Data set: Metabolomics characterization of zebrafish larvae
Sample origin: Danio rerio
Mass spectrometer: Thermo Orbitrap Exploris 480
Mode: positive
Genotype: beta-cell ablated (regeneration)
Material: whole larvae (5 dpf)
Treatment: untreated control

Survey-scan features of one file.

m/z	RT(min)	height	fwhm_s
305.871	9.20	2.5e5	8
400.882	9.20	2.4e5	11
392.907	9.20	2.4e5	3
812.760	9.20	2.4e5	3
689.772	9.20	2.3e5	3
83.224	9.20	2.3e5	4
456.791	9.20	2.2e5	6
376.920	9.20	2.2e5	3
192.907	9.20	2.2e5	3
768.733	9.20	2.1e5	5
750.722	9.20	2.1e5	3
745.769	9.20	2.1e5	5
848.699	9.20	2.1e5	10
408.806	9.20	2.1e5	7
388.861	9.20	2.0e5	5
752.721	9.20	2.0e5	6
688.771	9.20	1.9e5	6
586.813	9.20	1.9e5	5
707.789	9.20	1.9e5	3
746.769	9.20	1.8e5	3
806.806	9.20	1.8e5	10
787.751	9.20	1.8e5	5
743.786	9.20	1.8e5	5
687.791	9.20	1.7e5	2
319.873	9.20	1.7e5	10
80.534	9.20	1.7e5	3
334.919	9.20	1.7e5	3
404.839	9.20	1.6e5	6
488.836	9.20	1.6e5	11
654.743	9.20	1.5e5	4
506.783	9.20	1.5e5	3
413.856	9.20	1.5e5	6
737.764	9.20	1.4e5	3
892.726	9.20	1.4e5	9
738.761	9.20	1.4e5	5
842.749	9.20	1.3e5	5
334.865	9.20	1.3e5	5
180.872	9.20	1.3e5	14
670.759	9.20	1.2e5	2
844.745	9.20	1.2e5	7
611.809	9.20	1.2e5	3
835.743	9.20	1.2e5	6
474.898	9.20	1.1e5	5
697.283	9.20	1.1e5	4
554.768	9.20	1.1e5	8
177.879	9.20	1.0e5	12
572.876	9.20	1.0e5	4
792.777	9.20	9.9e4	8
410.804	9.20	9.5e4	12
742.788	9.20	9.3e4	6
801.754	9.20	9.3e4	5
500.856	9.20	8.8e4	7
696.285	9.20	8.8e4	5
329.966	9.20	8.6e4	8
83.223	9.20	8.1e4	9
80.756	9.20	8.0e4	3
766.782	9.20	7.8e4	5
694.797	9.20	7.7e4	5
458.789	9.20	7.2e4	9
595.794	9.20	6.3e4	3
307.868	9.21	1.1e5	6
179.093	9.22	6.1e5	3
197.103	9.22	5.4e5	3
100.063	9.22	3.5e5	5
196.119	9.22	2.7e5	3
140.082	9.22	2.2e5	5
163.098	9.22	1.1e5	15
72.068	9.22	1.0e5	44
176.106	9.22	6.9e4	10
85.040	9.23	8.7e4	20
731.754	9.24	8.3e4	3
135.907	9.24	8.0e4	5
180.966	9.25	6.5e5	10
470.806	9.25	6.1e5	4
136.947	9.25	3.9e5	6
334.874	9.25	3.8e5	5
276.868	9.25	3.6e5	7
764.738	9.25	3.5e5	3
472.804	9.25	2.7e5	3
358.814	9.25	2.4e5	7
231.988	9.25	2.2e5	7
214.850	9.25	2.2e5	8
294.929	9.25	2.0e5	5
498.859	9.25	1.5e5	5
291.887	9.25	1.3e5	3
125.918	9.25	1.2e5	11
136.931	9.25	1.1e5	7
278.953	9.25	1.1e5	17
336.871	9.25	9.3e4	18
532.825	9.25	9.3e4	7
278.866	9.25	9.1e4	14
863.715	9.25	8.6e4	3
604.760	9.25	8.0e4	3
360.812	9.25	7.7e4	4
430.910	9.25	7.4e4	3
174.896	9.27	5.7e5	10
96.928	9.27	4.0e5	4
652.745	9.27	2.2e5	5
130.904	9.27	1.1e5	43
274.852	9.27	1.1e5	13
102.034	9.27	8.6e4	2
516.810	9.27	7.7e4	6
320.858	9.27	6.5e4	7
99.055	9.29	2.7e5	3
100.039	9.29	1.1e5	26
113.071	9.29	6.3e4	7
81.045	9.30	5.1e5	3
96.928	9.31	4.1e5	6
85.076	9.33	5.0e5	10
250.153	9.33	3.2e5	12
330.819	9.33	1.1e5	8
120.966	9.37	5.1e5	4
212.197	9.37	3.7e5	15
454.833	9.37	8.9e4	5
302.905	9.38	5.8e5	6
156.042	9.38	4.0e5	12
274.910	9.38	3.8e5	4
356.855	9.38	1.8e5	6
314.845	9.38	9.2e4	4
288.889	9.38	7.8e4	5
196.878	9.39	1.9e5	5
496.901	9.39	1.7e5	5
104.107	9.39	1.0e5	10
438.859	9.39	8.0e4	4
482.885	9.39	7.3e4	4
276.908	9.39	7.3e4	6
211.194	9.39	7.2e4	9
594.878	9.39	7.1e4	4
262.970	9.39	6.7e4	5
260.894	9.39	6.3e4	5
398.923	9.41	5.7e5	5
204.928	9.41	4.1e5	6
78.956	9.41	3.1e5	6
162.899	9.41	2.5e5	5
340.881	9.41	2.2e5	4
384.908	9.41	1.8e5	4
158.922	9.41	1.3e5	8
578.904	9.41	7.8e4	8
286.931	9.42	5.8e5	7
258.936	9.42	3.3e5	6
480.927	9.42	2.7e5	7
164.992	9.42	1.3e5	8
466.911	9.42	1.1e5	5
422.885	9.42	9.9e4	4
282.897	9.42	8.4e4	4
482.925	9.42	7.1e4	5
272.915	9.42	6.3e4	6
114.066	9.43	5.6e5	6
288.929	9.43	7.2e4	8
128.953	9.44	4.4e5	3
87.092	9.44	3.7e5	3
324.908	9.44	3.3e5	6
368.934	9.44	2.6e5	6
74.060	9.44	2.3e5	16
406.911	9.44	1.6e5	7
111.079	9.44	1.2e5	3
246.996	9.44	8.4e4	16
117.066	9.44	7.4e4	8
310.892	9.44	6.9e4	8
586.891	9.44	6.3e4	4
464.953	9.45	6.5e5	6
450.937	9.45	2.2e5	6
562.930	9.45	1.5e5	8
532.940	9.45	1.4e5	6
488.914	9.45	1.1e5	6
202.108	9.45	1.0e5	15
652.920	9.45	9.3e4	6
262.907	9.45	9.2e4	14
146.926	9.45	7.7e4	16
328.998	9.45	7.0e4	11
546.956	9.46	3.9e5	6
180.904	9.46	2.2e5	18
628.959	9.46	2.0e5	7
256.941	9.46	1.3e5	10
570.917	9.46	1.1e5	7
344.984	9.46	1.0e5	11
710.962	9.46	9.5e4	6
106.951	9.46	9.4e4	13
644.933	9.46	8.9e4	8
614.943	9.46	7.9e4	7
234.179	9.46	6.4e4	13
352.960	9.47	6.1e5	8
434.963	9.47	4.9e5	8
390.937	9.47	4.2e5	9
188.954	9.47	4.1e5	9
612.985	9.47	3.9e5	7
538.969	9.47	3.4e5	8
516.966	9.47	3.1e5	8
554.943	9.47	2.4e5	8
472.940	9.47	2.3e5	9
694.988	9.47	1.8e5	6
636.946	9.47	1.6e5	8
266.923	9.47	1.4e5	15
776.991	9.47	9.2e4	7
180.978	9.47	8.2e4	18
622.929	9.47	7.5e4	8
91.972	9.47	7.3e4	10
762.976	9.47	6.9e4	5
420.947	9.47	6.4e4	9
597.011	9.49	6.7e5	6
